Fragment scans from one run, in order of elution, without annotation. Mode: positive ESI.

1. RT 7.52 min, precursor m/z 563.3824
| peak_mz | RelativeIntensity |
| ----- | ----- |
| 106.9475 | 22 |
| 203.1416 | 17 |
| 221.8540 | 20 |
| 254.1088 | 17 |
| 297.0182 | 16 |
| 310.2907 | 18 |
| 319.0394 | 20 |
| 356.2190 | 23 |
| 371.1620 | 15 |
| 412.1122 | 25 |
| 502.8246 | 16 |
| 518.1635 | 17 |
| 561.3921 | 24 |
| 563.3748 | 100 |

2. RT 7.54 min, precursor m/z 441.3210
| peak_mz | RelativeIntensity |
| ----- | ----- |
| 109.0947 | 57 |
| 160.1043 | 76 |
| 175.9356 | 65 |
| 183.0039 | 60 |
| 211.0640 | 81 |
| 258.0359 | 100 |
| 266.0972 | 67 |
| 278.1462 | 65 |
| 332.1511 | 57 |
| 352.6779 | 78 |
| 361.3311 | 57 |
| 367.2802 | 65 |
| 395.3088 | 59 |
| 438.2396 | 70 |

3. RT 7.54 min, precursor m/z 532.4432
| peak_mz | RelativeIntensity |
| ----- | ----- |
| 115.0167 | 68 |
| 116.0350 | 90 |
| 143.0154 | 100 |
| 144.0168 | 57 |
| 149.1347 | 62 |
| 230.0241 | 57 |
| 236.9428 | 67 |
| 246.9138 | 57 |
| 284.2942 | 70 |
| 306.1221 | 71 |
| 320.3276 | 64 |
| 443.3000 | 58 |
| 529.3713 | 91 |
| 530.3626 | 59 |

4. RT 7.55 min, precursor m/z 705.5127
| peak_mz | RelativeIntensity |
| ----- | ----- |
| 149.0375 | 15 |
| 171.0646 | 17 |
| 197.1162 | 18 |
| 283.2615 | 15 |
| 287.9133 | 19 |
| 310.3117 | 16 |
| 332.1765 | 18 |
| 423.3231 | 15 |
| 459.9178 | 15 |
| 478.2506 | 16 |
| 537.3893 | 21 |
| 702.1438 | 18 |
| 702.9510 | 16 |
| 705.5117 | 100 |

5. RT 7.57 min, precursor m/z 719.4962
| peak_mz | RelativeIntensity |
| ----- | ----- |
| 184.8880 | 15 |
| 191.8674 | 14 |
| 226.9499 | 32 |
| 264.8519 | 21 |
| 334.1236 | 16 |
| 337.8339 | 15 |
| 364.8924 | 16 |
| 390.2557 | 22 |
| 409.0269 | 22 |
| 525.3694 | 15 |
| 662.4199 | 20 |
| 681.4295 | 20 |
| 686.4578 | 17 |
| 719.4918 | 100 |

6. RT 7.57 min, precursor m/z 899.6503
| peak_mz | RelativeIntensity |
| ----- | ----- |
| 197.0156 | 14 |
| 234.7390 | 13 |
| 255.2427 | 12 |
| 339.0715 | 15 |
| 347.2641 | 12 |
| 386.2360 | 14 |
| 461.2718 | 13 |
| 470.3701 | 12 |
| 537.3965 | 100 |
| 538.3887 | 51 |
| 539.3990 | 30 |
| 573.0472 | 12 |
| 607.4044 | 13 |
| 700.3676 | 12 |

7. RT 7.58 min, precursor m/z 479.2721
| peak_mz | RelativeIntensity |
| ----- | ----- |
| 91.9813 | 11 |
| 129.9853 | 23 |
| 156.0729 | 11 |
| 163.1510 | 13 |
| 167.0150 | 10 |
| 169.1930 | 11 |
| 175.1104 | 11 |
| 193.1904 | 11 |
| 266.0941 | 11 |
| 276.7838 | 11 |
| 331.2052 | 13 |
| 451.3235 | 10 |
| 465.5482 | 14 |
| 479.2653 | 100 |

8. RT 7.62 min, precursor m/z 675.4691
| peak_mz | RelativeIntensity |
| ----- | ----- |
| 175.1288 | 19 |
| 220.1735 | 20 |
| 301.2216 | 19 |
| 332.2058 | 21 |
| 332.8337 | 19 |
| 361.2444 | 30 |
| 428.2725 | 19 |
| 495.2753 | 19 |
| 497.3061 | 19 |
| 527.2147 | 21 |
| 537.4024 | 40 |
| 673.0857 | 23 |
| 673.4570 | 20 |
| 675.4651 | 100 |

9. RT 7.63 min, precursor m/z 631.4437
| peak_mz | RelativeIntensity |
| ----- | ----- |
| 267.9906 | 10 |
| 283.0476 | 12 |
| 285.1342 | 12 |
| 409.3577 | 11 |
| 498.4343 | 11 |
| 533.2646 | 11 |
| 559.5259 | 12 |
| 560.7695 | 11 |
| 581.1334 | 12 |
| 604.0254 | 11 |
| 620.2064 | 11 |
| 629.4131 | 10 |
| 629.4728 | 15 |
| 631.4365 | 100 |

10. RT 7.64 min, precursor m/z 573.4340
| peak_mz | RelativeIntensity |
| ----- | ----- |
| 113.0742 | 22 |
| 161.1312 | 15 |
| 186.9536 | 15 |
| 211.0180 | 20 |
| 217.0483 | 19 |
| 238.9018 | 16 |
| 298.8635 | 18 |
| 378.8325 | 16 |
| 409.1805 | 15 |
| 519.2068 | 21 |
| 534.0095 | 23 |
| 569.8793 | 16 |
| 571.3985 | 15 |
| 573.4330 | 100 |

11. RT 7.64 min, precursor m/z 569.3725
| peak_mz | RelativeIntensity |
| ----- | ----- |
| 137.1082 | 88 |
| 144.0719 | 74 |
| 159.1088 | 84 |
| 252.8828 | 79 |
| 271.1604 | 70 |
| 287.8529 | 86 |
| 325.2090 | 100 |
| 365.1706 | 95 |
| 380.4302 | 98 |
| 487.1808 | 81 |
| 498.5498 | 84 |
| 551.2985 | 74 |
| 565.8193 | 84 |
| 567.3532 | 79 |

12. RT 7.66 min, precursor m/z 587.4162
| peak_mz | RelativeIntensity |
| ----- | ----- |
| 132.9864 | 10 |
| 171.0829 | 10 |
| 283.1611 | 12 |
| 284.1165 | 10 |
| 359.2307 | 12 |
| 418.0041 | 11 |
| 441.4665 | 12 |
| 520.2907 | 10 |
| 557.0187 | 14 |
| 559.2476 | 11 |
| 584.8776 | 10 |
| 585.5042 | 13 |
| 585.5601 | 10 |
| 587.4080 | 100 |

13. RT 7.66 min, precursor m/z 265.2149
| peak_mz | RelativeIntensity |
| ----- | ----- |
| 51.9787 | 85 |
| 98.9618 | 74 |
| 134.0973 | 79 |
| 148.1011 | 16 |
| 154.9436 | 46 |
| 157.0416 | 51 |
| 195.0875 | 57 |
| 206.1598 | 38 |
| 226.2573 | 100 |
| 235.1331 | 77 |
| 237.1237 | 51 |
| 249.1426 | 57 |

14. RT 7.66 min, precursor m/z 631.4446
| peak_mz | RelativeIntensity |
| ----- | ----- |
| 117.0945 | 93 |
| 190.1318 | 98 |
| 201.8587 | 65 |
| 218.9877 | 74 |
| 222.9463 | 74 |
| 225.0643 | 75 |
| 252.9205 | 100 |
| 268.8185 | 75 |
| 335.2234 | 67 |
| 409.2968 | 79 |
| 464.0119 | 74 |
| 519.2697 | 77 |
| 628.4092 | 68 |
| 629.4800 | 74 |

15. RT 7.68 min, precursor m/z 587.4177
| peak_mz | RelativeIntensity |
| ----- | ----- |
| 145.0983 | 69 |
| 206.1911 | 69 |
| 221.1458 | 78 |
| 222.8986 | 78 |
| 244.9348 | 69 |
| 288.1259 | 81 |
| 315.2006 | 92 |
| 393.9405 | 100 |
| 461.2971 | 73 |
| 467.4648 | 78 |
| 583.9135 | 85 |
| 585.4584 | 71 |
| 585.5289 | 75 |
| 585.7040 | 78 |

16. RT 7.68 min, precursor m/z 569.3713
| peak_mz | RelativeIntensity |
| ----- | ----- |
| 158.9683 | 52 |
| 165.0758 | 44 |
| 216.9540 | 39 |
| 226.9462 | 39 |
| 329.0349 | 39 |
| 332.8481 | 40 |
| 389.2260 | 46 |
| 405.3277 | 51 |
| 533.8428 | 41 |
| 549.3596 | 48 |
| 559.3035 | 50 |
| 567.3585 | 100 |
| 567.4636 | 54 |
| 567.5170 | 49 |

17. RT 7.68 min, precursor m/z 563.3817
| peak_mz | RelativeIntensity |
| ----- | ----- |
| 129.9897 | 19 |
| 144.0835 | 25 |
| 165.9182 | 22 |
| 171.1374 | 20 |
| 182.9660 | 21 |
| 237.1510 | 19 |
| 249.0293 | 23 |
| 258.0786 | 19 |
| 285.8196 | 20 |
| 372.9354 | 20 |
| 498.1222 | 19 |
| 561.3566 | 20 |
| 561.3961 | 42 |
| 563.3765 | 100 |

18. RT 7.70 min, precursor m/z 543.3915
| peak_mz | RelativeIntensity |
| ----- | ----- |
| 98.0334 | 12 |
| 133.9798 | 14 |
| 162.9882 | 13 |
| 234.9892 | 12 |
| 319.1461 | 13 |
| 323.1338 | 16 |
| 371.2119 | 16 |
| 401.2232 | 12 |
| 403.1232 | 21 |
| 443.2372 | 12 |
| 457.2241 | 12 |
| 497.3698 | 27 |
| 540.5415 | 14 |
| 543.3848 | 100 |

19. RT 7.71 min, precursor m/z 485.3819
| peak_mz | RelativeIntensity |
| ----- | ----- |
| 156.9818 | 21 |
| 158.9630 | 31 |
| 200.1036 | 34 |
| 210.1138 | 22 |
| 210.9802 | 22 |
| 253.0914 | 25 |
| 265.1209 | 22 |
| 275.1866 | 22 |
| 302.8194 | 27 |
| 332.3579 | 26 |
| 355.3143 | 26 |
| 412.1648 | 26 |
| 448.2798 | 21 |
| 485.3773 | 100 |

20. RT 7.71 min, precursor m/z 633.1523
| peak_mz | RelativeIntensity |
| ----- | ----- |
| 155.0303 | 20 |
| 158.9641 | 25 |
| 268.9588 | 20 |
| 437.2236 | 18 |
| 495.7977 | 22 |
| 495.9484 | 22 |
| 533.2134 | 23 |
| 567.3821 | 24 |
| 586.4996 | 22 |
| 595.4848 | 19 |
| 596.3885 | 25 |
| 631.4299 | 100 |
| 631.4847 | 21 |
| 633.1461 | 62 |

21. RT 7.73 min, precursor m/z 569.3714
| peak_mz | RelativeIntensity |
| ----- | ----- |
| 57.0772 | 19 |
| 157.0989 | 18 |
| 178.1441 | 25 |
| 184.8814 | 18 |
| 242.1208 | 19 |
| 284.2974 | 19 |
| 301.1348 | 20 |
| 327.2683 | 20 |
| 363.2592 | 18 |
| 473.4873 | 20 |
| 537.6897 | 22 |
| 566.3013 | 19 |
| 567.3701 | 100 |
| 569.3738 | 35 |

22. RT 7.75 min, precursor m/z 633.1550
| peak_mz | RelativeIntensity |
| ----- | ----- |
| 82.9216 | 28 |
| 107.9597 | 25 |
| 149.0430 | 24 |
| 221.0778 | 26 |
| 226.9549 | 36 |
| 229.0259 | 21 |
| 297.1244 | 19 |
| 303.0582 | 24 |
| 304.1367 | 23 |
| 357.0601 | 34 |
| 359.0569 | 20 |
| 485.2794 | 29 |
| 631.4344 | 40 |
| 633.1473 | 100 |

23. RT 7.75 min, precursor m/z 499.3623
| peak_mz | RelativeIntensity |
| ----- | ----- |
| 54.0085 | 14 |
| 184.9150 | 15 |
| 226.0745 | 13 |
| 277.1660 | 11 |
| 345.2972 | 12 |
| 362.2433 | 14 |
| 369.2109 | 11 |
| 370.2038 | 13 |
| 495.3321 | 13 |
| 496.2850 | 12 |
| 496.3426 | 12 |
| 497.2920 | 11 |
| 497.3348 | 15 |
| 499.3589 | 100 |

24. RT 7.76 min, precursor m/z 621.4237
| peak_mz | RelativeIntensity |
| ----- | ----- |
| 147.1048 | 18 |
| 184.9800 | 17 |
| 222.9432 | 16 |
| 242.9556 | 16 |
| 243.7805 | 16 |
| 371.2462 | 18 |
| 560.3114 | 18 |
| 578.3513 | 16 |
| 579.3265 | 27 |
| 592.3558 | 16 |
| 603.4129 | 17 |
| 618.4164 | 23 |
| 619.3951 | 17 |
| 621.4190 | 100 |

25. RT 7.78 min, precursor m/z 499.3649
| peak_mz | RelativeIntensity |
| ----- | ----- |
| 134.0697 | 17 |
| 184.8909 | 23 |
| 195.9696 | 27 |
| 198.1265 | 17 |
| 199.0212 | 20 |
| 217.1890 | 21 |
| 226.9506 | 24 |
| 254.2010 | 20 |
| 323.3737 | 25 |
| 352.2074 | 23 |
| 369.2014 | 24 |
| 391.3893 | 27 |
| 442.1654 | 21 |
| 499.3581 | 100 |

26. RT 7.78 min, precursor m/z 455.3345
| peak_mz | RelativeIntensity |
| ----- | ----- |
| 209.1629 | 18 |
| 227.1865 | 16 |
| 252.8731 | 23 |
| 284.1670 | 21 |
| 291.1172 | 18 |
| 343.2038 | 21 |
| 355.2808 | 21 |
| 366.3123 | 16 |
| 371.1508 | 16 |
| 435.3241 | 19 |
| 453.2242 | 17 |
| 453.3216 | 19 |
| 453.4323 | 21 |
| 455.3336 | 100 |

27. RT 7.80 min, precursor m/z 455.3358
| peak_mz | RelativeIntensity |
| ----- | ----- |
| 145.9751 | 9 |
| 156.0955 | 12 |
| 200.1461 | 9 |
| 246.1018 | 9 |
| 252.0480 | 10 |
| 278.7910 | 9 |
| 298.2687 | 10 |
| 318.1518 | 9 |
| 338.3688 | 11 |
| 380.2518 | 11 |
| 413.3988 | 12 |
| 452.4029 | 10 |
| 453.3665 | 11 |
| 455.3311 | 100 |

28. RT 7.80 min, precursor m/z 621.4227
| peak_mz | RelativeIntensity |
| ----- | ----- |
| 111.1124 | 29 |
| 139.0705 | 28 |
| 193.0883 | 32 |
| 240.9667 | 47 |
| 252.8797 | 23 |
| 255.1351 | 23 |
| 294.8924 | 27 |
| 449.2883 | 30 |
| 477.7336 | 23 |
| 569.3617 | 23 |
| 577.3239 | 34 |
| 603.4045 | 25 |
| 619.4489 | 23 |
| 621.4233 | 100 |

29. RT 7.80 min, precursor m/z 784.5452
| peak_mz | RelativeIntensity |
| ----- | ----- |
| 107.0819 | 16 |
| 122.0965 | 100 |
| 123.0952 | 15 |
| 124.0873 | 14 |
| 125.0921 | 19 |
| 136.0940 | 14 |
| 158.9658 | 16 |
| 289.1851 | 13 |
| 334.9798 | 14 |
| 359.3180 | 15 |
| 379.2356 | 16 |
| 440.2023 | 16 |
| 495.2645 | 32 |
| 608.3930 | 16 |

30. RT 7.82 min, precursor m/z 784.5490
| peak_mz | RelativeIntensity |
| ----- | ----- |
| 58.0088 | 11 |
| 99.0330 | 10 |
| 122.0955 | 100 |
| 123.0950 | 24 |
| 124.0845 | 21 |
| 237.1174 | 10 |
| 242.8493 | 10 |
| 383.1519 | 13 |
| 439.2109 | 10 |
| 495.2580 | 16 |
| 496.2674 | 17 |
| 685.3930 | 13 |
| 685.4224 | 15 |
| 686.4221 | 10 |

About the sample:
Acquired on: maXis
Run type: standard
Dose: 10 µM
Extract: methanol
Study: NIH Pharmacologically Active Library
Repository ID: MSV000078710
